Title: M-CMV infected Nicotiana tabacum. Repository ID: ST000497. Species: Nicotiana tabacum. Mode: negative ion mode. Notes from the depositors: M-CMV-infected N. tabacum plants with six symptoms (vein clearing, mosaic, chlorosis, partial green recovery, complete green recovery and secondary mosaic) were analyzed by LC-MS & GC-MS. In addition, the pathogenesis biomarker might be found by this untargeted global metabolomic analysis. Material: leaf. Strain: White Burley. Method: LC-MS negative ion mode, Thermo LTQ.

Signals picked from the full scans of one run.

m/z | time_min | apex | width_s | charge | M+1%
735.8 | 4.21 | 6.6e2 | 15 | - | -
822.4 | 4.21 | 6.3e2 | 3 | - | -
315.0 | 4.21 | 1.6e3 | 5 | - | -
265.0 | 4.21 | 1.5e3 | 4 | - | -
357.0 | 4.21 | 1.5e3 | 4 | - | -
414.9 | 4.21 | 8.8e2 | 7 | - | -
389.3 | 4.21 | 8.5e2 | 2 | - | -
537.3 | 4.21 | 8.2e2 | 4 | - | -
280.3 | 4.21 | 8.0e2 | 10 | - | -
579.6 | 4.21 | 7.1e2 | 10 | - | -
202.1 | 4.21 | 6.5e2 | 10 | - | -
250.9 | 4.22 | 3.5e3 | 31 | - | -
203.0 | 4.22 | 2.3e3 | 2 | - | -
434.2 | 4.22 | 9.0e2 | 8 | - | -
427.1 | 4.22 | 8.6e2 | 4 | - | -
563.3 | 4.22 | 7.1e2 | 12 | - | -
392.3 | 4.22 | 6.8e2 | 7 | - | -
288.9 | 4.22 | 6.8e2 | 2 | - | -
641.2 | 4.22 | 6.7e2 | 5 | - | -
467.3 | 4.23 | 3.2e3 | 3 | 1 | 29
519.3 | 4.23 | 9.8e2 | 4 | - | -
833.5 | 4.23 | 9.7e2 | 6 | 1 | 70
873.9 | 4.23 | 8.5e2 | 3 | - | -
462.7 | 4.23 | 8.2e2 | 2 | - | -
334.5 | 4.24 | 1.7e3 | 11 | - | -
376.2 | 4.24 | 8.6e2 | 6 | - | -
634.2 | 4.24 | 8.0e2 | 4 | - | -
545.5 | 4.24 | 7.9e2 | 8 | - | -
624.2 | 4.24 | 7.6e2 | 8 | - | -
416.2 | 4.24 | 7.3e2 | 4 | - | -
375.0 | 4.24 | 7.0e2 | 3 | - | -
904.0 | 4.24 | 6.2e2 | 7 | - | -
333.3 | 4.25 | 1.9e3 | 2 | - | -
819.4 | 4.25 | 1.7e3 | 1 | 1 | 40
403.6 | 4.25 | 1.1e3 | 2 | - | -
421.3 | 4.25 | 1.1e3 | 4 | - | -
449.4 | 4.25 | 1.0e3 | 3 | - | -
649.1 | 4.25 | 1.0e3 | 3 | 1 | 37
430.4 | 4.25 | 8.4e2 | 4 | - | -
252.2 | 4.25 | 7.5e2 | 12 | - | -
595.3 | 4.25 | 7.1e2 | 15 | - | -
478.3 | 4.25 | 6.9e2 | 4 | - | -
435.4 | 4.26 | 9.8e2 | 5 | - | -
737.7 | 4.26 | 6.5e2 | 7 | - | -
373.2 | 4.26 | 9.0e2 | 5 | - | -
258.8 | 4.26 | 8.9e2 | 8 | - | -
699.1 | 4.26 | 8.7e2 | 3 | 1 | 51
395.1 | 4.26 | 8.2e2 | 7 | - | -
434.9 | 4.26 | 8.0e2 | 11 | - | -
491.1 | 4.26 | 6.3e2 | 4 | - | -
710.9 | 4.26 | 6.2e2 | 9 | - | -
325.2 | 4.27 | 1.5e3 | 9 | - | -
272.7 | 4.27 | 1.4e3 | 7 | - | -
996.3 | 4.27 | 6.5e2 | 5 | - | -
724.2 | 4.27 | 6.2e2 | 3 | - | -
821.3 | 4.28 | 4.2e3 | 2 | 1 | 53
311.3 | 4.28 | 1.0e3 | 14 | - | -
293.1 | 4.28 | 8.9e2 | 15 | 1 | 33
278.2 | 4.28 | 8.2e2 | 16 | - | -
353.0 | 4.28 | 7.9e2 | 7 | - | -
246.1 | 4.28 | 6.4e2 | 29 | - | -
404.8 | 4.28 | 6.3e2 | 2 | - | -
329.3 | 4.29 | 3.8e3 | 2 | - | -
215.1 | 4.29 | 1.4e3 | 3 | - | -
825.3 | 4.29 | 1.0e3 | 4 | - | -
477.2 | 4.29 | 7.9e2 | 14 | - | -
417.2 | 4.29 | 7.1e2 | 6 | - | -
413.2 | 4.29 | 6.8e2 | 10 | - | -
399.1 | 4.30 | 5.4e3 | 2 | 1 | 28
266.8 | 4.30 | 1.5e3 | 36 | - | -
618.5 | 4.30 | 1.3e3 | 2 | - | -
586.3 | 4.30 | 1.2e3 | 4 | - | -
661.5 | 4.30 | 9.7e2 | 9 | - | -
451.5 | 4.30 | 8.8e2 | 3 | - | -
456.4 | 4.30 | 8.7e2 | 10 | - | -
226.0 | 4.30 | 7.9e2 | 15 | - | -
326.1 | 4.30 | 6.8e2 | 6 | - | -
551.2 | 4.30 | 6.8e2 | 5 | - | -
539.2 | 4.30 | 6.4e2 | 4 | - | -
574.5 | 4.30 | 6.4e2 | 7 | - | -
638.5 | 4.30 | 6.4e2 | 7 | - | -
254.3 | 4.30 | 2.1e3 | 5 | - | -
541.4 | 4.30 | 1.6e3 | 2 | - | -
807.1 | 4.30 | 1.3e3 | 3 | - | -
409.5 | 4.30 | 1.2e3 | 2 | - | -
520.5 | 4.30 | 9.6e2 | 3 | - | -
344.4 | 4.30 | 7.1e2 | 7 | - | -
967.2 | 4.31 | 9.5e2 | 3 | - | -
546.7 | 4.31 | 7.7e2 | 2 | 1 | 48
132.1 | 4.32 | 2.1e3 | 45 | - | -
281.2 | 4.32 | 2.0e3 | 17 | - | -
349.2 | 4.32 | 1.9e3 | 2 | - | -
364.7 | 4.32 | 1.0e3 | 11 | - | -
606.5 | 4.32 | 7.5e2 | 4 | - | -
370.2 | 4.32 | 7.0e2 | 9 | - | -
252.0 | 4.32 | 7.0e2 | 5 | - | -
342.5 | 4.32 | 6.9e2 | 10 | - | -
414.6 | 4.32 | 6.7e2 | 6 | - | -
297.4 | 4.33 | 1.1e3 | 4 | - | -
559.3 | 4.33 | 1.0e3 | 3 | - | -
577.3 | 4.33 | 8.2e2 | 3 | - | -
282.3 | 4.33 | 7.3e2 | 8 | - | -
599.1 | 4.33 | 6.3e2 | 9 | - | -
695.9 | 4.33 | 6.3e2 | 6 | - | -
320.8 | 4.34 | 6.7e2 | 10 | - | -
478.1 | 4.34 | 6.3e2 | 3 | - | -
373.1 | 4.34 | 2.9e3 | 3 | - | -
382.9 | 4.34 | 1.6e3 | 3 | - | -
264.5 | 4.34 | 1.5e3 | 6 | - | -
374.3 | 4.34 | 1.3e3 | 3 | - | -
312.7 | 4.34 | 1.2e3 | 13 | - | -
660.2 | 4.34 | 8.2e2 | 3 | - | -
608.2 | 4.34 | 8.0e2 | 4 | - | -
384.1 | 4.34 | 6.9e2 | 6 | - | -
257.1 | 4.35 | 2.2e3 | 2 | - | -
451.9 | 4.35 | 6.4e2 | 4 | - | -
585.2 | 4.35 | 6.2e2 | 4 | - | -
152.1 | 4.36 | 3.2e3 | 143 | - | -
435.3 | 4.36 | 1.5e3 | 2 | 1 | 39
445.1 | 4.36 | 1.1e3 | 2 | - | -
373.6 | 4.36 | 9.4e2 | 2 | - | -
568.6 | 4.36 | 7.1e2 | 11 | - | -
687.2 | 4.36 | 7.1e2 | 2 | - | -
685.4 | 4.36 | 7.0e2 | 3 | 1 | 61
326.5 | 4.36 | 7.0e2 | 11 | - | -
236.1 | 4.36 | 6.8e2 | 3 | - | -
356.8 | 4.37 | 2.1e3 | 16 | - | -
509.1 | 4.37 | 7.3e2 | 5 | - | -
446.0 | 4.37 | 6.6e2 | 4 | - | -
600.2 | 4.37 | 6.6e2 | 6 | - | -
339.0 | 4.37 | 6.5e2 | 8 | - | -
371.1 | 4.38 | 2.3e3 | 3 | - | -
835.5 | 4.38 | 2.0e3 | 2 | 1 | 61
349.4 | 4.38 | 1.3e3 | 2 | - | -
715.2 | 4.38 | 1.2e3 | 2 | - | -
609.3 | 4.38 | 1.1e3 | 3 | - | -
387.0 | 4.38 | 8.2e2 | 12 | - | -
534.1 | 4.38 | 7.7e2 | 4 | - | -
305.3 | 4.38 | 7.2e2 | 3 | - | -
372.2 | 4.38 | 1.4e3 | 3 | - | -
96.1 | 4.38 | 1.3e3 | 6 | - | -
590.6 | 4.38 | 9.2e2 | 3 | - | -
761.2 | 4.38 | 7.9e2 | 2 | - | -
406.7 | 4.38 | 7.8e2 | 5 | - | -
533.2 | 4.38 | 6.9e2 | 5 | - | -
762.4 | 4.38 | 6.6e2 | 4 | - | -
411.4 | 4.38 | 6.2e2 | 5 | - | -
399.3 | 4.39 | 1.3e3 | 4 | - | -
579.4 | 4.39 | 7.4e2 | 3 | - | -
540.5 | 4.39 | 7.4e2 | 14 | - | -
669.1 | 4.39 | 7.2e2 | 7 | - | -
629.4 | 4.39 | 6.6e2 | 4 | - | -
640.3 | 4.39 | 6.4e2 | 11 | - | -
351.3 | 4.40 | 3.2e3 | 3 | 1 | 27
457.1 | 4.40 | 2.0e3 | 3 | 1 | 41
535.2 | 4.40 | 1.3e3 | 6 | 1 | 49
557.2 | 4.40 | 8.8e2 | 6 | - | -
532.3 | 4.40 | 8.4e2 | 6 | - | -
523.9 | 4.40 | 7.3e2 | 7 | - | -
638.4 | 4.40 | 7.2e2 | 4 | - | -
703.8 | 4.40 | 6.3e2 | 4 | - | -
351.0 | 4.41 | 3.2e3 | 5 | 1 | 27
412.9 | 4.41 | 2.6e3 | 3 | - | -
435.1 | 4.41 | 1.9e3 | 2 | - | -
518.8 | 4.41 | 1.4e3 | 5 | - | -
395.5 | 4.41 | 8.4e2 | 3 | - | -
647.0 | 4.41 | 8.3e2 | 6 | - | -
418.6 | 4.41 | 8.2e2 | 6 | - | -
681.3 | 4.41 | 8.0e2 | 13 | 1 | 50
989.2 | 4.41 | 7.7e2 | 4 | - | -
690.5 | 4.41 | 7.6e2 | 3 | - | -
540.9 | 4.41 | 7.6e2 | 5 | - | -
788.0 | 4.41 | 7.1e2 | 5 | - | -
478.8 | 4.41 | 7.0e2 | 8 | - | -
563.0 | 4.41 | 6.5e2 | 5 | - | -
695.2 | 4.41 | 6.3e2 | 7 | - | -
671.6 | 4.42 | 1.9e3 | 2 | 1 | 58
365.4 | 4.42 | 8.9e2 | 9 | - | -
670.7 | 4.42 | 8.2e2 | 3 | - | -
578.4 | 4.42 | 7.8e2 | 2 | - | -
930.4 | 4.42 | 7.1e2 | 3 | - | -
603.1 | 4.42 | 6.3e2 | 8 | - | -
276.1 | 4.42 | 6.2e2 | 5 | - | -
825.3 | 4.42 | 2.6e3 | 3 | 1 | 54
863.5 | 4.42 | 1.2e3 | 2 | - | -
577.2 | 4.42 | 1.1e3 | 2 | - | -
237.1 | 4.42 | 1.0e3 | 7 | - | -
848.3 | 4.42 | 9.1e2 | 2 | - | -
676.8 | 4.42 | 7.5e2 | 4 | - | -
476.7 | 4.42 | 7.2e2 | 12 | - | -
639.6 | 4.42 | 6.9e2 | 4 | - | -
206.3 | 4.43 | 1.4e3 | 2 | - | -
723.1 | 4.44 | 7.7e2 | 5 | - | -
569.0 | 4.45 | 1.6e3 | 4 | - | -
414.1 | 4.45 | 9.8e2 | 5 | - | -
454.5 | 4.45 | 9.6e2 | 6 | - | -
571.3 | 4.45 | 8.3e2 | 5 | - | -
406.9 | 4.45 | 6.9e2 | 7 | - | -
566.5 | 4.45 | 6.4e2 | 7 | - | -
353.2 | 4.46 | 4.9e3 | 2 | 1 | 25
517.4 | 4.46 | 1.5e3 | 5 | - | -
350.7 | 4.46 | 1.3e3 | 20 | - | -
349.1 | 4.46 | 9.3e2 | 3 | - | -
725.6 | 4.46 | 9.3e2 | 9 | - | -
623.6 | 4.46 | 8.0e2 | 4 | - | -
483.1 | 4.46 | 7.1e2 | 10 | - | -
591.2 | 4.46 | 6.9e2 | 3 | - | -
370.2 | 4.46 | 6.8e2 | 3 | - | -
631.4 | 4.46 | 6.3e2 | 8 | - | -
111.1 | 4.47 | 2.4e3 | 9 | - | -
301.1 | 4.47 | 1.1e3 | 2 | - | -
388.9 | 4.47 | 9.6e2 | 18 | - | -
396.6 | 4.47 | 8.1e2 | 3 | - | -
377.1 | 4.47 | 8.1e2 | 8 | - | -
590.3 | 4.47 | 7.9e2 | 2 | - | -
311.4 | 4.47 | 6.7e2 | 3 | - | -
374.0 | 4.47 | 6.7e2 | 9 | - | -
642.5 | 4.47 | 6.6e2 | 4 | - | -
578.9 | 4.47 | 6.3e2 | 3 | - | -
378.3 | 4.47 | 6.2e2 | 8 | - | -
521.4 | 4.47 | 2.6e3 | 6 | 1 | 42
500.4 | 4.47 | 7.8e2 | 5 | - | -
324.7 | 4.47 | 7.8e2 | 2 | - | -
390.9 | 4.47 | 7.0e2 | 4 | - | -
623.2 | 4.47 | 6.4e2 | 3 | - | -
440.6 | 4.48 | 1.7e3 | 6 | - | -
282.5 | 4.48 | 9.3e2 | 2 | - | -
493.4 | 4.48 | 9.3e2 | 2 | - | -
82.4 | 4.48 | 8.6e2 | 4 | - | -
570.1 | 4.48 | 7.6e2 | 5 | - | -
272.2 | 4.48 | 7.6e2 | 8 | - | -
524.8 | 4.48 | 7.3e2 | 7 | - | -
502.8 | 4.48 | 6.7e2 | 3 | - | -
307.1 | 4.49 | 2.6e3 | 2 | - | -
400.5 | 4.49 | 1.1e3 | 6 | - | -
258.9 | 4.49 | 9.3e2 | 11 | - | -
305.2 | 4.49 | 9.2e2 | 4 | - | -
429.0 | 4.49 | 8.8e2 | 6 | - | -
396.0 | 4.49 | 7.6e2 | 5 | - | -
450.7 | 4.49 | 7.0e2 | 7 | - | -
425.4 | 4.49 | 6.6e2 | 3 | - | -
507.2 | 4.49 | 6.5e2 | 11 | - | -
477.3 | 4.49 | 6.5e2 | 7 | - | -
497.4 | 4.50 | 1.3e3 | 2 | - | -
313.6 | 4.50 | 9.3e2 | 2 | - | -
375.0 | 4.50 | 7.7e2 | 12 | - | -
397.2 | 4.50 | 7.3e2 | 6 | - | -
478.6 | 4.50 | 6.9e2 | 5 | - | -
573.5 | 4.50 | 6.9e2 | 5 | - | -
685.1 | 4.50 | 6.7e2 | 8 | - | -
801.5 | 4.51 | 1.3e3 | 5 | - | -
498.6 | 4.51 | 1.0e3 | 3 | - | -
559.5 | 4.51 | 8.8e2 | 9 | - | -
532.9 | 4.51 | 7.8e2 | 3 | - | -
436.7 | 4.51 | 7.5e2 | 5 | - | -
279.4 | 4.51 | 7.2e2 | 4 | - | -
725.0 | 4.51 | 7.2e2 | 5 | - | -
501.5 | 4.51 | 6.8e2 | 11 | - | -
789.6 | 4.51 | 6.6e2 | 8 | - | -
456.5 | 4.51 | 3.4e3 | 2 | 1 | 37
465.2 | 4.51 | 1.4e3 | 2 | 1 | 33
266.3 | 4.51 | 1.1e3 | 2 | - | -
382.8 | 4.51 | 7.3e2 | 8 | - | -
598.6 | 4.51 | 6.9e2 | 4 | - | -
562.4 | 4.51 | 6.7e2 | 5 | - | -
558.6 | 4.51 | 6.4e2 | 4 | - | -
409.3 | 4.52 | 4.8e3 | 2 | 1 | 22
334.1 | 4.52 | 1.4e3 | 3 | - | -
278.6 | 4.52 | 1.3e3 | 2 | - | -
546.9 | 4.52 | 8.8e2 | 3 | - | -
631.9 | 4.52 | 8.3e2 | 4 | - | -
344.3 | 4.52 | 7.4e2 | 3 | - | -
194.1 | 4.52 | 6.5e2 | 26 | - | -
591.1 | 4.52 | 6.3e2 | 2 | - | -
250.7 | 4.53 | 4.0e3 | 9 | - | -
314.8 | 4.53 | 1.1e3 | 6 | - | -
621.4 | 4.53 | 8.7e2 | 6 | - | -
333.2 | 4.53 | 8.4e2 | 6 | - | -
306.5 | 4.53 | 7.8e2 | 5 | - | -
539.1 | 4.53 | 7.8e2 | 4 | - | -
418.4 | 4.53 | 7.7e2 | 4 | - | -
629.1 | 4.53 | 7.6e2 | 5 | - | -
643.4 | 4.53 | 7.3e2 | 7 | - | -
460.4 | 4.53 | 6.7e2 | 7 | - | -
542.8 | 4.53 | 6.3e2 | 6 | - | -
373.4 | 4.54 | 1.4e3 | 2 | - | -
537.2 | 4.54 | 1.2e3 | 8 | - | -
328.4 | 4.54 | 1.0e3 | 11 | - | -
489.6 | 4.54 | 9.9e2 | 5 | - | -
488.9 | 4.54 | 7.7e2 | 4 | - | -
622.4 | 4.54 | 6.7e2 | 2 | - | -
413.5 | 4.54 | 6.2e2 | 4 | - | -
473.0 | 4.55 | 2.2e3 | 2 | - | -
427.1 | 4.55 | 8.6e2 | 4 | - | -
475.2 | 4.55 | 7.3e2 | 6 | - | -
482.5 | 4.55 | 6.8e2 | 5 | - | -
307.2 | 4.55 | 2.0e3 | 2 | - | -
361.2 | 4.55 | 1.4e3 | 3 | - | -
772.4 | 4.55 | 1.1e3 | 2 | - | -
287.0 | 4.55 | 1.0e3 | 16 | - | -
280.5 | 4.55 | 8.5e2 | 9 | - | -
330.4 | 4.55 | 6.9e2 | 10 | - | -
461.2 | 4.55 | 6.4e2 | 9 | - | -
468.9 | 4.55 | 6.2e2 | 9 | - | -
325.2 | 4.56 | 4.5e3 | 2 | 1 | 23
519.4 | 4.56 | 2.3e3 | 6 | 1 | 45
586.7 | 4.56 | 1.1e3 | 11 | - | -
636.1 | 4.56 | 6.5e2 | 8 | - | -
616.4 | 4.56 | 6.3e2 | 4 | 1 | 54
524.4 | 4.57 | 1.0e3 | 4 | - | -
500.9 | 4.57 | 9.5e2 | 6 | - | -
349.3 | 4.57 | 8.0e2 | 6 | - | -
656.5 | 4.57 | 8.0e2 | 6 | - | -
386.3 | 4.57 | 6.9e2 | 4 | - | -
444.6 | 4.57 | 6.6e2 | 5 | - | -
118.1 | 4.58 | 2.0e3 | 187 | - | -
447.2 | 4.58 | 1.2e3 | 3 | - | -
419.2 | 4.58 | 1.2e3 | 4 | - | -
481.4 | 4.58 | 9.3e2 | 2 | - | -
236.3 | 4.58 | 9.2e2 | 14 | - | -
635.0 | 4.58 | 7.3e2 | 16 | - | -
601.5 | 4.58 | 7.2e2 | 8 | - | -
715.1 | 4.58 | 7.1e2 | 3 | - | -
316.2 | 4.58 | 7.1e2 | 12 | - | -
304.0 | 4.58 | 6.2e2 | 9 | - | -
975.8 | 4.59 | 2.0e3 | 3 | - | -
228.2 | 4.59 | 1.7e3 | 11 | - | -
453.3 | 4.59 | 1.1e3 | 5 | - | -
282.2 | 4.59 | 8.5e2 | 7 | - | -
390.1 | 4.59 | 7.7e2 | 9 | - | -
371.9 | 4.59 | 7.3e2 | 10 | - | -
341.4 | 4.60 | 3.4e3 | 4 | - | -
142.1 | 4.60 | 1.6e3 | 27 | - | -
305.1 | 4.60 | 1.6e3 | 3 | - | -
312.6 | 4.60 | 1.3e3 | 8 | - | -
291.1 | 4.60 | 7.4e2 | 9 | - | -
278.2 | 4.60 | 6.3e2 | 6 | - | -
701.7 | 4.60 | 8.4e2 | 5 | - | -
451.5 | 4.60 | 8.2e2 | 8 | - | -
554.3 | 4.60 | 7.2e2 | 3 | - | -
692.2 | 4.60 | 7.1e2 | 7 | - | -
585.1 | 4.60 | 7.0e2 | 10 | - | -
567.8 | 4.60 | 6.6e2 | 5 | - | -
581.5 | 4.60 | 6.3e2 | 22 | - | -
440.3 | 4.61 | 1.6e3 | 7 | - | -
418.6 | 4.61 | 1.1e3 | 4 | - | -
437.2 | 4.61 | 1.0e3 | 5 | 1 | 47
565.5 | 4.61 | 8.2e2 | 1 | - | -
391.1 | 4.61 | 7.9e2 | 15 | - | -
536.4 | 4.61 | 7.8e2 | 8 | - | -
616.7 | 4.61 | 7.7e2 | 6 | - | -
649.3 | 4.61 | 7.3e2 | 2 | - | -
298.3 | 4.61 | 7.0e2 | 17 | - | -
539.6 | 4.61 | 6.9e2 | 5 | - | -
687.7 | 4.61 | 6.9e2 | 7 | - | -
591.1 | 4.61 | 6.8e2 | 5 | - | -
340.2 | 4.61 | 6.4e2 | 4 | - | -
250.2 | 4.62 | 2.5e3 | 6 | - | -
371.1 | 4.62 | 1.2e3 | 7 | - | -
433.2 | 4.63 | 1.8e3 | 2 | - | -
583.0 | 4.63 | 1.8e3 | 2 | 1 | 41
563.3 | 4.63 | 1.1e3 | 12 | 1 | 51
359.2 | 4.63 | 1.1e3 | 4 | - | -
449.2 | 4.63 | 1.0e3 | 4 | - | -
381.2 | 4.63 | 7.8e2 | 3 | - | -
280.3 | 4.63 | 7.4e2 | 7 | - | -
683.7 | 4.63 | 6.9e2 | 7 | - | -
429.1 | 4.63 | 6.7e2 | 11 | - | -
599.3 | 4.63 | 6.6e2 | 10 | - | -
617.1 | 4.63 | 6.2e2 | 4 | - | -
436.0 | 4.63 | 6.2e2 | 5 | - | -
197.1 | 4.64 | 3.2e3 | 2 | - | -
372.9 | 4.64 | 2.0e3 | 15 | - | -
355.3 | 4.64 | 1.6e3 | 2 | - | -
282.6 | 4.64 | 1.3e3 | 3 | - | -
601.2 | 4.64 | 8.9e2 | 8 | - | -
344.7 | 4.64 | 8.0e2 | 4 | - | -
605.6 | 4.64 | 7.8e2 | 6 | - | -
370.2 | 4.64 | 7.0e2 | 2 | - | -
697.1 | 4.64 | 6.4e2 | 5 | - | -
595.6 | 4.64 | 6.3e2 | 9 | - | -
579.5 | 4.64 | 2.1e3 | 3 | 1 | 52
289.0 | 4.64 | 2.0e3 | 3 | 1 | 30
258.5 | 4.64 | 9.9e2 | 3 | - | -
462.3 | 4.64 | 8.9e2 | 5 | - | -
403.0 | 4.64 | 8.8e2 | 9 | - | -
362.2 | 4.64 | 8.1e2 | 3 | - | -
680.9 | 4.64 | 8.1e2 | 3 | - | -
292.4 | 4.64 | 7.1e2 | 8 | - | -
622.9 | 4.64 | 6.2e2 | 3 | - | -
361.3 | 4.65 | 1.8e3 | 2 | - | -
211.1 | 4.65 | 1.7e3 | 3 | - | -
441.0 | 4.65 | 1.6e3 | 2 | - | -
266.4 | 4.65 | 1.4e3 | 5 | - | -
618.9 | 4.65 | 1.3e3 | 5 | - | -
568.8 | 4.65 | 1.3e3 | 3 | - | -
286.7 | 4.65 | 1.1e3 | 7 | - | -
385.1 | 4.65 | 9.2e2 | 5 | - | -
387.0 | 4.65 | 8.3e2 | 7 | - | -
426.9 | 4.65 | 7.6e2 | 5 | - | -
